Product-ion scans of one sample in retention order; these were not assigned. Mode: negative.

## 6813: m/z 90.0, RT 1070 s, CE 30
52.6 30
58.9 29
59.2 31
90.0 999

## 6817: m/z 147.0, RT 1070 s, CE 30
53.7 72
54.3 83
59.0 95
60.4 62
62.0 999
79.2 65
87.9 97
102.9 138
134.7 71
147.0 101

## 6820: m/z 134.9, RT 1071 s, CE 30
53.3 21
56.5 22
87.9 21
134.9 999

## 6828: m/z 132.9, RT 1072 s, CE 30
51.9 23
54.0 22
62.4 23
76.1 26
94.1 27
128.1 27
132.9 999

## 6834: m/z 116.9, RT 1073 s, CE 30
62.4 47
70.8 42
98.5 37
99.9 242
116.9 999

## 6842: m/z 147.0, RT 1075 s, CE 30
59.0 83
62.0 999
62.6 86
69.0 81
83.1 96
89.6 72
102.9 256

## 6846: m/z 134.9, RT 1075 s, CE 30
60.5 19
71.8 25
72.9 19
83.5 20
134.9 999

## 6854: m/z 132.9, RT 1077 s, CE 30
51.0 27
73.8 30
132.9 999

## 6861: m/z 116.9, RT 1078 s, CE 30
71.3 38
71.5 44
83.1 47
96.2 48
99.9 266
104.1 48
116.9 999

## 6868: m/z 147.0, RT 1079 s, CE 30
54.2 63
62.0 999
65.9 76
65.9 80
69.0 75
70.3 69
73.3 88
73.3 69
102.9 232
125.1 65
147.0 78

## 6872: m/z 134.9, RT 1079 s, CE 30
58.1 28
63.0 22
65.2 23
66.0 35
70.3 23
72.1 25
95.8 28
111.2 28
134.9 999

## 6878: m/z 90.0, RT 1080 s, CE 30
52.3 29
56.2 28
68.7 31
68.8 32
90.0 999

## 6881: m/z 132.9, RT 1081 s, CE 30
58.5 25
79.6 29
82.7 24
83.8 26
132.9 999
133.0 35

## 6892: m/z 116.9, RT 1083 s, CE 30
50.4 45
58.9 41
60.5 45
65.7 47
74.4 55
83.5 45
88.3 51
90.0 45
91.3 43
97.7 58
99.9 237
116.9 999

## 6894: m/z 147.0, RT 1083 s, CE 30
59.0 62
62.0 999
68.3 65
87.9 91
102.9 206
116.7 65
123.9 90
147.0 96

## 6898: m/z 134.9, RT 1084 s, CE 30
66.0 38
82.4 26
132.6 23
134.9 999

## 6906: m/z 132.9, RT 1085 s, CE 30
52.0 24
54.9 26
60.4 24
60.8 28
105.2 26
111.2 29
132.9 999

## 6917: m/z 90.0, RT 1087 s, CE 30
54.8 38
67.9 32
78.3 35
90.0 999

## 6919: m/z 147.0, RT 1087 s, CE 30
55.6 87
62.0 999
77.4 74
85.7 77
102.9 184
142.1 78
144.9 82

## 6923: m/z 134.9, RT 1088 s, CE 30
57.2 23
73.1 23
73.3 25
84.7 22
87.1 22
88.7 24
134.9 999

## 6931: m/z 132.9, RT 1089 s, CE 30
69.1 25
72.9 24
74.3 23
118.3 25
132.9 999

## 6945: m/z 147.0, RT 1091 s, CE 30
52.1 66
60.4 68
62.0 999
87.9 109
102.9 124
131.8 67
147.0 83

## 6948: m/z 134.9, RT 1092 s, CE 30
53.7 21
58.5 24
72.7 23
76.8 23
81.9 23
97.0 24
113.7 22
134.9 999

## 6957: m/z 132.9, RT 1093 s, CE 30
53.2 28
132.9 999

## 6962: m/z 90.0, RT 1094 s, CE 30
55.3 31
60.8 27
66.9 27
68.9 27
69.9 29
90.0 999

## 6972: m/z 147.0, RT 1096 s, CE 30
62.0 999
68.9 84
85.2 79
102.9 234
105.6 77
147.0 82

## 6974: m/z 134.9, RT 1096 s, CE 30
51.1 21
55.8 20
80.6 23
134.9 999

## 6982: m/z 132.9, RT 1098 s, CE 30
58.3 27
81.4 27
132.9 999
133.1 25

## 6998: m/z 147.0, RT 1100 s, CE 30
59.0 65
62.0 999
87.9 73
102.9 160

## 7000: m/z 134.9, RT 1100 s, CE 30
51.9 20
95.2 23
96.8 25
97.9 25
130.5 26
134.9 999

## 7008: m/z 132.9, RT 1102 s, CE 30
53.8 27
55.0 26
70.0 30
72.4 28
74.5 26
86.0 28
128.9 25
132.9 999

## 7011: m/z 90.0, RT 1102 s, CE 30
67.1 28
78.2 29
79.6 33
90.0 999

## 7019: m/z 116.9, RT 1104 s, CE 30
50.2 36
50.7 41
58.8 56
79.4 44
81.9 37
84.5 42
98.7 44
99.9 202
116.9 999

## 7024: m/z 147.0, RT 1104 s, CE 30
56.3 61
59.0 91
62.0 999
63.8 65
69.0 70
87.9 157
101.2 61
102.9 156
123.3 64
136.5 69

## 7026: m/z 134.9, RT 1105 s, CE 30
53.4 21
58.1 27
80.0 22
106.9 24
130.0 23
134.9 999

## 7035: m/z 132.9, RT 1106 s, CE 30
66.0 31
72.8 28
132.9 999

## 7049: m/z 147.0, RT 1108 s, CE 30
58.0 83
58.8 68
59.0 88
62.0 999
77.7 65
87.9 119
102.9 176
113.3 69
147.0 79

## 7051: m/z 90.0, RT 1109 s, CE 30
55.8 33
81.5 36
90.0 999

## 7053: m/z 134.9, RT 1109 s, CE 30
50.4 27
51.6 27
54.9 22
55.6 25
60.2 25
61.9 25
85.7 25
90.9 28
94.6 28
100.9 27
102.2 27
119.9 27
134.9 999

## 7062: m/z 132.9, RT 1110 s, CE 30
56.1 23
61.4 28
63.2 26
82.7 25
127.1 28
128.0 26
132.9 999
133.0 37

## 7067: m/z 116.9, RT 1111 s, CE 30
99.9 263
100.6 52
116.9 999
117.0 47

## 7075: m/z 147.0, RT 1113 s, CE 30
57.0 63
59.0 94
62.0 999
75.3 73
93.7 71
102.9 191
103.8 67
104.1 74
108.0 66
121.9 84

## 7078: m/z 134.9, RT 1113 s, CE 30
63.2 23
86.2 25
93.4 25
123.7 24
134.9 999

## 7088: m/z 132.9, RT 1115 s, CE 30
66.7 26
72.2 23
93.2 27
98.8 28
103.0 26
132.9 999

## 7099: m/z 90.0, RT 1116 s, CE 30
62.0 33
90.0 999

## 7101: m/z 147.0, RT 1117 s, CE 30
52.2 72
59.0 72
62.0 999
69.0 85
73.8 64
95.5 63
102.9 166

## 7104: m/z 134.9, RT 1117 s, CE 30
53.9 27
55.0 26
70.5 27
100.9 23
134.9 999

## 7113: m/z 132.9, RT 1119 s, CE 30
67.3 30
76.8 32
98.4 25
132.9 999

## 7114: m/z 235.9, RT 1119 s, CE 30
58.4 641
60.3 592
102.9 766
103.9 999
146.9 914
172.4 785
186.4 742
234.0 668

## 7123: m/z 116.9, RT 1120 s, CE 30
68.6 43
70.7 45
96.0 52
99.9 290
101.6 54
116.9 999

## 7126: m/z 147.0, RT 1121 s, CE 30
60.2 63
62.0 999
91.3 57
147.0 63

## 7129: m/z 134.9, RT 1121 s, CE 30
134.9 999
135.0 23

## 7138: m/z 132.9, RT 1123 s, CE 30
51.5 24
56.2 21
67.3 23
110.8 22
111.1 22
132.9 999

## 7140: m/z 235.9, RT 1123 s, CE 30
53.3 473
62.9 474
87.9 524
90.7 552
98.7 551
103.9 969
110.9 491
211.4 999

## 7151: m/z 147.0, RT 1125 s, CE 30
58.5 58
62.0 999
84.7 60
102.9 154
147.0 116

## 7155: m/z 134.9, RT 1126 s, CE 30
53.8 26
55.7 30
71.4 22
75.4 26
104.1 26
108.9 26
120.4 27
125.0 24
134.9 999

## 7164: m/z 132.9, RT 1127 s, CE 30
54.0 24
73.9 26
100.6 27
132.9 999

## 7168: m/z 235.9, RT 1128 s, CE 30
55.2 399
56.4 448
75.5 403
81.8 411
102.9 669
103.9 999
140.1 379
199.8 446
212.8 440

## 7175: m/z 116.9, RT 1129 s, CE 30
99.9 195
105.7 48
116.9 999

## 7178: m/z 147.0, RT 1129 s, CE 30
59.0 96
60.7 69
61.2 70
62.0 999
65.6 60
77.1 67
84.9 64
87.9 83
88.0 63
94.0 73
102.9 105
104.4 70
120.2 71
128.7 64

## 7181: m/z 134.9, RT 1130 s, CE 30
59.5 24
61.3 22
62.6 25
83.3 24
134.9 999

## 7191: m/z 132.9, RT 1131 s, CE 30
58.0 25
84.4 29
87.0 29
100.0 28
111.4 27
122.2 28
123.2 31
132.9 999

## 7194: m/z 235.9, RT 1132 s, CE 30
53.0 349
75.7 409
87.9 433
103.9 999
119.2 361
139.6 370
208.8 356
228.2 380

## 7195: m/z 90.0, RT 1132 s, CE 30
74.5 32
77.6 34
90.0 999

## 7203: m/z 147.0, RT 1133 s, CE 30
58.3 56
61.1 72
61.3 60
62.0 999
62.1 61
69.0 79
70.0 67
79.2 59
84.5 64
87.9 99
102.9 103
104.9 70
147.0 128

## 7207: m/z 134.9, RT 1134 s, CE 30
51.4 25
57.7 25
62.8 23
83.5 25
134.9 999

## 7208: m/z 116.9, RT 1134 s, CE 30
58.2 33
60.1 35
71.5 35
82.1 32
99.9 233
116.9 999

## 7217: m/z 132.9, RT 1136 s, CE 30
56.8 27
66.7 27
69.7 24
80.1 24
82.0 23
132.9 999

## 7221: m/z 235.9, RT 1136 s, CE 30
52.6 461
54.6 467
96.2 456
102.9 874
103.9 999
146.9 565

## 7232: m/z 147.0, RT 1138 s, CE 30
62.0 999
67.5 66
76.0 62
83.6 66
102.0 74
102.9 148
105.9 73
129.1 68
147.0 99

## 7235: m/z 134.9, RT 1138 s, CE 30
52.5 26
70.5 38
78.6 28
80.2 26
84.3 29
110.1 24
134.9 999

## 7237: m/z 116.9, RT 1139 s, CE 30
50.5 45
99.9 231
116.9 999

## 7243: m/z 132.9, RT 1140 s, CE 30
99.8 25
118.0 32
132.9 999

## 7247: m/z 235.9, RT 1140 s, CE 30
61.5 583
71.9 599
87.9 879
90.5 553
98.0 587
102.9 877
103.9 999
113.1 592
123.5 580
134.1 549
175.4 688
188.2 569

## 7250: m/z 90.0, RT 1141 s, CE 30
53.9 32
53.9 34
57.4 28
63.2 29
90.0 999

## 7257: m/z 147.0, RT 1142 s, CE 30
52.8 69
62.0 999
69.5 66
87.9 85
102.9 168
147.0 105

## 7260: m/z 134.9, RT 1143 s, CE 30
65.2 25
82.1 27
82.2 33
111.0 26
115.8 30
134.9 999

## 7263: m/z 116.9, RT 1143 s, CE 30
58.5 34
69.3 44
99.9 225
103.4 43
116.9 999
117.0 41

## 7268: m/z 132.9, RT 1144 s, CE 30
75.6 31
95.1 31
119.3 28
132.9 999

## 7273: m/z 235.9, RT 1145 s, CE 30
50.9 382
53.8 410
66.6 428
87.9 436
102.9 437
103.9 999
146.9 393
176.8 406

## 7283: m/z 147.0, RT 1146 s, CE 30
54.3 65
61.7 53
62.0 999
62.9 51
63.7 63
68.4 60
73.1 57
102.9 159
111.7 55
147.0 72

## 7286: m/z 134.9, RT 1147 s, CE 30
53.3 25
61.4 28
67.0 25
71.2 24
74.8 23
75.0 26
134.9 999

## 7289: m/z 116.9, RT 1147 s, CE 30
56.1 47
99.9 298
116.9 999

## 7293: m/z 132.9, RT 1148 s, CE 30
90.6 28
132.9 999

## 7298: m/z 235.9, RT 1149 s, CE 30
57.3 427
60.8 467
102.9 717
103.9 923
110.3 415
129.8 431
146.9 567
156.3 459
211.4 999

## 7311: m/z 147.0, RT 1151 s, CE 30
62.0 999
68.9 58
69.0 85
72.0 61
87.9 78
93.8 80
102.9 106
122.8 69
141.8 71
147.0 129

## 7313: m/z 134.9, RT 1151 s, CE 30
67.1 25
72.7 26
83.3 25
92.7 29
134.9 999

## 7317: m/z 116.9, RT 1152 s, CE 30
54.4 42
99.9 209
116.9 999

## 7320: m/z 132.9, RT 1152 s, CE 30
132.9 999

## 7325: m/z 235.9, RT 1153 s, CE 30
66.0 459
67.3 460
72.1 471
78.0 478
79.3 465
103.9 999
116.9 480
141.1 497
146.9 668
152.8 444
167.9 482
193.1 480
211.4 586

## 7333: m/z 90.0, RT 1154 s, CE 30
70.7 32
85.5 34
90.0 999

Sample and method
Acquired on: Thermo Q Exactive HF hybrid Orbitrap
Run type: pooled QC
Sample: material: HEK cells; chromatography: HILIC; XBridge BEH Amide (100 x 2.1mm,2.5um)
Dataset: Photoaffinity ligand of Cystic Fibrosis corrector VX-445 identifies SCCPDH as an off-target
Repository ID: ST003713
